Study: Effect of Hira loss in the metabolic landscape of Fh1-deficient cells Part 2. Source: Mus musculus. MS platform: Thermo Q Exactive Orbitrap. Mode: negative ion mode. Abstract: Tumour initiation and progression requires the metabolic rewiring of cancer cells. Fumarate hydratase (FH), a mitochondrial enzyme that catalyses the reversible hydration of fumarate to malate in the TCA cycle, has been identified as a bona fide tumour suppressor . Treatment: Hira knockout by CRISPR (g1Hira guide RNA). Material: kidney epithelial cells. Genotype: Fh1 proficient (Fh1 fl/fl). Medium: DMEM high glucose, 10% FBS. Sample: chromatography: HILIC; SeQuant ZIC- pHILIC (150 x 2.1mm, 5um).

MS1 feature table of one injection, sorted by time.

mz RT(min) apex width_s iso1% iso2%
306.077 7.56 5.5e5 36 - -
196.074 7.56 5.3e5 19 - -
321.004 7.56 1.9e5 25 - -
253.999 7.56 1.3e5 17 - -
332.059 7.56 7.0e4 25 - -
355.940 7.56 6.7e4 9 - -
188.093 7.58 7.0e5 34 - -
226.109 7.58 2.4e5 46 - -
168.078 7.58 2.1e5 25 - -
145.062 7.58 2.0e5 25 - -
295.984 7.58 1.7e5 24 - -
250.050 7.58 1.4e5 43 - -
279.099 7.58 1.1e5 27 - -
96.966 7.58 9.6e4 9 - -
720.157 7.58 8.5e4 17 - -
330.166 7.58 7.2e4 17 - -
178.054 7.60 2.3e5 44 - -
139.007 7.60 1.9e5 33 - -
328.169 7.60 1.8e5 44 - -
172.958 7.60 1.5e5 25 - -
215.056 7.60 7.9e4 9 - -
239.004 7.60 7.8e4 21 - -
110.899 7.60 7.6e4 7 - -
181.063 7.60 7.1e4 17 - -
417.179 7.62 4.4e5 50 27 -
163.040 7.62 1.4e5 31 - -
330.919 7.62 1.4e5 24 - -
316.140 7.62 1.1e5 38 - -
215.000 7.62 1.1e5 7 - -
187.098 7.62 9.5e4 93 - -
215.062 7.62 8.0e4 10 - -
119.050 7.62 7.4e4 15 - -
117.019 7.64 8.5e5 8 - -
146.082 7.64 3.3e5 20 - -
207.072 7.64 1.8e5 28 - -
175.072 7.64 1.2e5 30 - -
180.058 7.64 1.2e5 10 - -
180.074 7.64 1.1e5 23 - -
189.096 7.64 8.0e4 25 - -
174.947 7.67 3.0e5 24 - -
347.138 7.67 1.6e5 29 - -
248.061 7.67 7.7e4 30 - -
349.135 7.67 6.9e4 24 - -
205.075 7.69 5.0e5 28 - -
134.943 7.69 2.2e5 31 - -
312.909 7.69 1.4e5 25 35 -
78.959 7.69 1.2e5 34 - -
307.167 7.69 7.9e4 19 - -
286.912 7.71 1.7e5 48 - -
108.902 7.71 7.4e4 34 - -
232.925 7.73 1.1e5 26 - -
288.909 7.73 7.9e4 30 - -
132.946 7.75 6.1e5 30 - -
102.064 7.75 3.1e5 9 - -
96.922 7.75 2.6e5 40 - -
197.958 7.75 7.0e4 18 - -
198.954 7.77 1.7e5 31 - -
106.041 7.81 1.5e5 9 - -
83.025 7.81 1.3e5 8 - -
109.041 7.81 9.1e4 13 - -
314.906 7.81 6.8e4 24 - -
252.942 7.83 1.4e5 25 - -
289.070 7.86 4.3e5 19 10 31
97.004 7.86 1.1e5 15 - -
193.013 7.88 3.8e5 18 - -
114.031 7.88 2.7e5 16 - -
128.892 7.88 2.1e5 27 13 90
195.010 7.88 1.4e5 15 - -
346.891 7.90 1.3e5 33 - -
132.886 7.90 8.6e4 24 - -
129.092 7.92 8.4e5 8 - -
96.973 7.96 1.3e5 20 - -
96.979 7.96 7.1e4 14 - -
165.034 8.00 4.2e5 19 - -
142.051 8.00 1.7e5 86 - -
288.877 8.00 1.3e5 18 - -
87.009 8.02 4.4e5 10 - -
129.056 8.02 4.1e5 62 - -
127.015 8.02 2.9e5 137 9 -
140.976 8.02 2.1e5 21 - -
286.880 8.02 1.3e5 24 - -
87.973 8.02 1.0e5 23 - -
197.973 8.02 9.5e4 14 - -
144.970 8.02 7.9e4 20 - -
195.976 8.05 2.0e5 16 - -
72.943 8.05 1.8e5 23 - -
248.979 8.05 7.7e4 16 - -
89.970 8.05 7.7e4 15 - -
105.019 8.07 2.6e5 37 - -
376.119 8.07 2.5e5 13 21 -
142.973 8.07 2.2e5 20 - -
70.946 8.07 1.6e5 19 - -
193.979 8.07 1.5e5 16 - -
197.093 8.07 1.3e5 30 - -
164.012 8.09 1.5e5 19 - -
96.973 8.09 1.4e5 11 - -
301.983 8.09 7.7e4 14 - -
183.082 8.11 5.8e5 29 14 -
116.035 8.11 3.3e5 66 - -
112.986 8.11 1.8e5 57 - -
112.999 8.11 1.6e5 40 - -
146.046 8.11 1.5e5 48 - -
158.082 8.11 1.5e5 83 - -
192.067 8.11 9.2e4 25 - -
94.981 8.13 7.0e5 19 - -
139.985 8.13 3.4e5 6 - -
178.051 8.13 2.6e5 98 - -
232.094 8.13 2.1e5 8 - -
283.069 8.13 1.9e5 5 - -
285.046 8.15 9.5e5 5 - -
162.041 8.15 6.7e5 6 - -
208.935 8.15 6.4e5 5 - -
175.072 8.15 3.2e5 11 - -
210.932 8.15 2.5e5 5 - -
284.049 8.15 2.4e5 5 - -
207.068 8.15 2.3e5 6 - -
290.088 8.15 1.7e5 10 - -
219.034 8.15 1.6e5 11 - -
252.066 8.15 1.3e5 10 - -
259.130 8.15 1.3e5 20 - -
241.094 8.15 1.3e5 11 - -
152.884 8.15 1.2e5 9 - -
220.083 8.15 1.2e5 8 - -
144.030 8.15 9.2e4 10 - -
206.072 8.15 8.9e4 6 - -
132.030 8.15 7.9e4 20 - -
404.188 8.17 4.8e5 21 27 -
362.103 8.17 2.2e5 8 - -
457.146 8.17 1.9e5 14 - -
515.104 8.17 1.6e5 14 - -
363.972 8.17 1.6e5 11 - -
102.020 8.17 1.5e5 53 - -
517.101 8.17 1.4e5 9 - -
152.872 8.17 1.3e5 9 - -
136.863 8.17 1.2e5 11 - -
421.931 8.17 1.2e5 7 - -
168.836 8.17 1.1e5 13 - -
459.142 8.17 1.0e5 13 - -
575.060 8.17 1.0e5 10 - -
137.892 8.17 9.2e4 16 - -
243.062 8.17 9.1e4 4 - -
219.078 8.17 8.5e4 10 - -
150.889 8.17 8.2e4 6 - -
172.830 8.17 8.0e4 11 - -
365.969 8.17 7.8e4 9 - -
181.062 8.17 7.3e4 14 - -
87.009 8.19 5.7e5 42 - -
115.040 8.19 5.6e5 224 8 -
262.996 8.19 5.3e5 28 - -
440.165 8.19 5.1e5 9 36 33
304.016 8.19 5.0e5 11 6 74
132.868 8.19 4.8e5 19 - -
88.004 8.19 3.6e5 66 - -
163.062 8.19 3.0e5 244 - -
75.009 8.19 2.9e5 112 - -
154.037 8.19 2.3e5 16 - -
170.833 8.19 1.8e5 11 - -
361.975 8.19 1.8e5 13 - -
132.900 8.19 1.3e5 15 - -
154.928 8.19 1.0e5 11 - -
219.185 8.19 9.8e4 36 - -
150.887 8.19 9.4e4 7 - -
154.869 8.19 8.9e4 9 - -
136.892 8.21 6.6e5 18 - -
260.998 8.21 5.8e5 25 - -
139.023 8.21 8.4e4 62 - -
83.025 8.21 7.6e4 9 - -
126.905 8.21 6.6e4 4 - -
167.837 8.23 3.9e5 13 - -
135.895 8.23 2.4e5 16 - -
171.831 8.23 2.3e5 13 - -
135.971 8.23 1.0e5 65 - -
181.086 8.23 8.8e4 10 - -
169.834 8.25 4.1e5 13 - -
183.076 8.25 2.1e5 18 - -
573.063 8.25 9.8e4 9 - -
366.016 8.25 9.2e4 11 - -
295.026 8.25 8.0e4 8 - -
173.829 8.25 7.9e4 10 - -
169.066 8.28 8.6e4 67 - -
183.139 8.28 7.1e4 64 - -
85.004 8.28 6.9e4 67 - -
239.030 8.30 3.6e5 11 - -
205.072 8.30 2.8e5 13 - -
325.095 8.30 2.3e5 10 - -
279.049 8.30 1.9e5 20 - -
450.119 8.30 1.4e5 10 - -
219.186 8.30 1.2e5 60 - -
144.067 8.30 1.2e5 107 - -
241.027 8.32 1.3e5 9 - -
224.013 8.32 1.2e5 28 - -
261.012 8.32 9.6e4 11 - -
219.164 8.32 8.9e4 11 - -
136.033 8.32 8.9e4 16 - -
244.171 8.32 8.5e4 8 - -
324.099 8.32 6.6e4 10 - -
197.808 8.34 2.0e5 5 - -
317.109 8.34 1.7e5 15 - -
195.811 8.34 1.7e5 6 - -
73.030 8.36 7.2e5 8 - -
211.001 8.36 5.7e5 11 - -
248.973 8.36 2.7e5 102 - -
181.063 8.36 1.5e5 20 - -
385.133 8.36 1.1e5 11 - -
181.065 8.36 1.0e5 15 - -
603.248 8.36 8.7e4 16 - -
392.160 8.38 6.3e5 16 14 -
203.054 8.38 6.1e5 15 6 -
244.067 8.38 3.6e5 24 - -
181.029 8.38 3.6e5 23 - -
243.046 8.38 1.4e5 14 - -
370.116 8.38 1.2e5 14 - -
363.151 8.38 1.2e5 10 - -
393.081 8.38 1.1e5 10 - -
625.230 8.38 8.5e4 15 - -
392.098 8.38 8.2e4 19 - -
419.204 8.40 5.4e5 33 20 -
310.115 8.40 1.9e5 24 - -
223.028 8.40 1.2e5 65 - -
137.024 8.40 1.1e5 94 - -
168.024 8.40 8.3e4 11 - -
222.122 8.40 8.2e4 72 - -
421.220 8.40 6.6e4 25 - -
134.895 8.42 8.2e5 18 - -
85.030 8.42 5.7e5 35 - -
346.118 8.42 3.1e5 11 19 -
475.255 8.42 7.5e4 19 - -
101.024 8.44 3.8e5 14 - -
164.039 8.44 2.8e5 11 - -
73.030 8.46 8.8e5 29 5 -
173.093 8.46 8.7e5 15 - -
355.173 8.46 3.6e5 13 16 -
98.025 8.48 7.5e5 30 - -
129.056 8.48 4.6e5 36 - -
399.133 8.48 9.3e4 24 - -
343.136 8.48 8.7e4 18 - -
284.268 8.51 1.3e5 92 - -
125.900 8.53 7.1e4 19 - -
351.178 8.55 8.4e5 24 15 -
161.057 8.55 1.5e5 18 - -
300.130 8.55 1.3e5 23 - -
219.167 8.55 9.6e4 40 - -
297.130 8.57 1.2e5 15 - -
88.049 8.57 9.3e4 65 - -
447.199 8.57 7.5e4 16 - -
202.072 8.59 2.0e5 16 - -
209.067 8.59 1.4e5 19 - -
379.173 8.59 1.2e5 15 - -
227.072 8.59 7.2e4 44 - -
124.040 8.59 6.9e4 47 - -
73.030 8.61 8.4e5 13 - -
250.037 8.61 1.7e5 25 - -
247.040 8.61 1.7e5 30 - -
355.098 8.61 1.6e5 24 - -
377.143 8.63 2.8e5 40 16 -
272.063 8.63 9.6e4 20 - -
288.993 8.63 7.4e4 20 - -
312.012 8.63 7.1e4 20 - -
98.025 8.65 6.3e5 9 - -
146.013 8.65 6.8e4 16 - -
128.072 8.65 6.6e4 70 - -
206.047 8.67 3.2e5 29 - -
172.958 8.67 1.2e5 23 - -
272.019 8.67 8.1e4 20 - -
478.185 8.69 8.3e4 13 - -
125.900 8.69 6.7e4 16 - -
290.991 8.69 6.6e4 20 - -
237.092 8.72 8.4e4 84 - -
202.084 8.74 1.1e5 19 - -
153.092 8.74 7.8e4 67 - -
456.203 8.74 7.6e4 15 - -
784.151 8.76 2.0e5 15 30 -
267.096 8.76 9.0e4 15 - -
421.169 8.78 7.7e4 34 - -
194.906 8.80 1.1e5 44 - -
167.054 8.80 6.5e4 15 - -
113.025 8.82 4.7e5 8 - -
71.014 8.82 2.9e5 9 - -
456.132 8.82 1.4e5 13 - -
106.041 8.82 1.0e5 16 - -
83.025 8.82 7.7e4 10 - -
302.073 8.84 8.6e4 24 - -
85.030 8.86 6.3e5 6 - -
188.056 8.86 1.3e5 13 - -
219.164 8.86 1.2e5 74 - -
267.025 8.86 9.1e4 13 - -
425.108 8.86 7.9e4 10 - -
368.125 8.88 1.7e5 16 - -
125.900 8.88 7.0e4 20 - -
262.145 8.88 7.0e4 52 - -
117.019 8.90 7.6e5 10 6 -
369.121 8.90 5.9e5 26 - -
87.009 8.90 5.5e5 10 - -
275.054 8.90 3.8e5 21 - -
178.072 8.95 6.8e5 15 9 -
95.976 8.95 1.4e5 14 - -
215.047 8.95 8.6e4 43 - -
260.057 8.95 7.5e4 18 - -
409.183 8.95 6.8e4 24 - -
186.088 8.97 6.7e5 14 9 -
232.094 8.97 2.1e5 31 - -
239.077 8.97 1.8e5 28 - -
623.215 8.97 1.0e5 18 - -
370.125 8.97 9.1e4 24 - -
483.209 8.97 7.8e4 31 - -
167.054 8.97 7.4e4 24 - -
73.030 8.99 8.2e5 9 - -
427.126 8.99 1.7e5 20 21 -
277.051 8.99 1.5e5 25 - -
217.037 8.99 1.2e5 24 - -
344.099 8.99 1.0e5 18 - -
366.152 8.99 9.6e4 11 - -
479.079 8.99 7.5e4 15 - -
108.022 8.99 7.3e4 59 - -
119.035 9.01 9.6e5 13 - -
601.232 9.01 2.1e5 21 22 -
141.017 9.01 1.4e5 19 - -
463.094 9.01 1.3e5 14 - -
330.123 9.01 1.1e5 23 - -
510.103 9.01 1.0e5 30 - -
312.130 9.01 8.1e4 10 - -
259.986 9.01 7.4e4 19 - -
174.947 9.01 7.2e4 21 - -
299.099 9.01 7.2e4 16 - -
273.121 9.03 6.6e5 15 11 -
300.112 9.03 1.9e5 16 - -
221.150 9.03 1.1e5 63 - -
132.067 9.03 8.1e4 13 - -
321.080 9.03 7.5e4 7 - -
371.130 9.03 7.0e4 13 - -
71.014 9.05 8.9e5 25 - -
390.145 9.05 8.6e5 39 - -
191.067 9.05 6.8e5 15 9 -
473.240 9.05 1.9e5 21 - -
283.030 9.05 1.6e5 16 - -
525.219 9.05 1.5e5 20 25 -
248.058 9.05 1.4e5 23 - -
383.115 9.05 1.4e5 13 - -
381.102 9.05 1.3e5 15 - -
153.017 9.05 1.2e5 14 - -
234.042 9.05 8.9e4 23 - -
592.190 9.05 7.7e4 11 - -
261.060 9.05 7.4e4 11 - -
73.030 9.07 8.6e5 31 - -
143.035 9.07 6.4e5 15 - -
116.929 9.07 4.2e5 54 - -
149.046 9.07 2.5e5 55 - -
270.102 9.07 1.1e5 30 - -
210.081 9.07 9.9e4 23 - -
215.022 9.07 9.7e4 13 - -
173.082 9.07 9.3e4 86 - -
406.172 9.07 9.0e4 11 - -
145.087 9.07 7.8e4 6 - -
261.984 9.07 7.5e4 23 - -
412.127 9.07 7.5e4 16 - -
117.019 9.09 7.5e5 11 - -
87.009 9.09 6.3e5 20 - -
74.025 9.09 1.6e5 8 - -
326.146 9.09 1.5e5 10 - -
215.043 9.09 8.8e4 9 - -
201.038 9.09 8.7e4 18 - -
690.166 9.09 6.9e4 8 - -
125.900 9.09 6.7e4 16 - -
211.084 9.11 9.4e5 17 11 -
109.041 9.11 1.5e5 8 - -
336.130 9.11 8.9e4 23 - -
264.161 9.11 8.9e4 13 - -
358.136 9.14 3.5e5 25 - -
391.148 9.14 1.5e5 21 - -
102.028 9.14 8.3e4 18 - -
104.035 9.14 7.6e4 19 - -
98.025 9.16 7.4e5 33 - -
307.095 9.16 4.1e5 21 - -
118.037 9.16 1.6e5 9 - -
146.082 9.16 8.3e4 11 - -
74.025 9.18 3.8e5 6 - -
139.007 9.18 2.1e5 35 - -
292.017 9.18 9.2e4 8 - -
241.217 9.18 9.1e4 11 - -
103.077 9.18 7.6e4 12 - -
85.030 9.20 7.5e5 24 - -
300.130 9.20 3.6e5 17 - -
118.037 9.20 2.0e5 10 - -
78.919 9.20 1.8e5 61 - -
215.044 9.20 1.5e5 8 - -
376.092 9.20 1.4e5 17 - -
115.921 9.20 1.2e5 19 - -
260.129 9.20 7.6e4 20 - -
75.009 9.22 2.7e5 100 - -
118.046 9.22 2.7e5 15 - -
382.104 9.22 2.4e5 25 - -
118.064 9.22 2.3e5 11 - -
298.166 9.22 1.8e5 17 - -
205.160 9.22 1.4e5 94 - -
265.148 9.22 1.3e5 7 - -
92.026 9.22 1.2e5 70 - -
153.072 9.22 1.1e5 63 - -
681.268 9.22 9.3e4 11 - -
195.066 9.22 8.9e4 14 - -
316.140 9.22 7.4e4 10 - -
